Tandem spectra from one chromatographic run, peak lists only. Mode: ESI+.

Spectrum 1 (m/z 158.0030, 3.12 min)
(125.003 m/z, 100.0)
(97.008 m/z, 38.6)
(106.992 m/z, 19.6)
(78.998 m/z, 8.4)
(72.081 m/z, 5.8)
(148.018 m/z, 4.8)
(113.060 m/z, 4.3)

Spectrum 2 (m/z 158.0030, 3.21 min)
(125.003 m/z, 100.0)
(97.008 m/z, 37.0)
(106.992 m/z, 20.7)
(78.998 m/z, 8.1)
(72.081 m/z, 6.0)
(113.060 m/z, 4.4)
(148.018 m/z, 3.5)

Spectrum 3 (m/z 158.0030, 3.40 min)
(125.003 m/z, 100.0)
(97.008 m/z, 36.7)
(106.992 m/z, 21.3)
(78.998 m/z, 8.7)
(148.019 m/z, 4.3)
(72.081 m/z, 4.0)
(113.060 m/z, 3.7)

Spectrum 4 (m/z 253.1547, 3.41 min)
(141.102 m/z, 100.0)
(253.156 m/z, 76.9)
(235.144 m/z, 33.8)
(57.071 m/z, 27.1)
(121.065 m/z, 12.9)
(179.082 m/z, 11.3)
(133.076 m/z, 9.5)
(224.927 m/z, 6.5)
(207.113 m/z, 5.0)
(56.989 m/z, 4.1)

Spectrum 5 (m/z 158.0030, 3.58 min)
(125.003 m/z, 100.0)
(97.008 m/z, 38.9)
(106.992 m/z, 21.6)
(78.998 m/z, 8.9)
(113.060 m/z, 4.7)
(148.019 m/z, 4.2)
(72.082 m/z, 3.9)

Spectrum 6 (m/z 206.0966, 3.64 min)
(206.096 m/z, 100.0)
(121.029 m/z, 42.5)
(129.996 m/z, 19.9)
(179.085 m/z, 12.2)
(86.006 m/z, 4.5)
(116.053 m/z, 4.3)
(178.078 m/z, 2.6)
(88.022 m/z, 1.7)
(111.986 m/z, 1.5)
(204.081 m/z, 1.5)

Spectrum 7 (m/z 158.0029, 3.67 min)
(125.003 m/z, 100.0)
(97.008 m/z, 37.9)
(106.992 m/z, 21.1)
(78.998 m/z, 9.1)
(72.081 m/z, 5.0)
(148.019 m/z, 4.4)
(113.060 m/z, 4.2)

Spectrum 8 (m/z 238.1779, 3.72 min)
(121.029 m/z, 100.0)
(238.179 m/z, 24.7)
(224.914 m/z, 9.0)
(144.045 m/z, 8.1)
(101.057 m/z, 5.3)

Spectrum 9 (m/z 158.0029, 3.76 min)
(125.003 m/z, 100.0)
(97.008 m/z, 35.8)
(106.992 m/z, 22.7)
(78.998 m/z, 9.1)
(113.060 m/z, 5.3)
(72.081 m/z, 4.8)
(148.018 m/z, 2.5)

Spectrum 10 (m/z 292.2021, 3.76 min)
(70.041 m/z, 100.0)
(292.202 m/z, 81.7)
(125.016 m/z, 25.0)
(124.112 m/z, 22.9)
(195.149 m/z, 13.0)
(153.102 m/z, 9.1)
(68.018 m/z, 4.2)
(204.047 m/z, 3.9)
(105.086 m/z, 3.6)

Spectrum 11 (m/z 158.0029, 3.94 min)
(125.003 m/z, 100.0)
(97.008 m/z, 37.5)
(106.992 m/z, 20.9)
(78.997 m/z, 7.5)
(113.060 m/z, 5.3)
(72.081 m/z, 4.7)
(148.018 m/z, 4.2)

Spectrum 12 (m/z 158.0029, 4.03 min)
(125.003 m/z, 100.0)
(97.008 m/z, 38.6)
(106.992 m/z, 22.5)
(78.997 m/z, 7.9)
(113.060 m/z, 6.2)
(72.081 m/z, 5.9)
(148.018 m/z, 4.5)

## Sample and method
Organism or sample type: Escherichia coli
Mass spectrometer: Q Exactive HF
Preparation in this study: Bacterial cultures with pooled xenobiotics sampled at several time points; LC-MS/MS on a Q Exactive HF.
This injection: time: time point 8; treatment: control (no xenobiotics); method: Q Exactive HF
Study: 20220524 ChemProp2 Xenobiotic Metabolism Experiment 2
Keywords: cyproconazole, Asulam, sulfamethoxazole, sulfadimethoxine
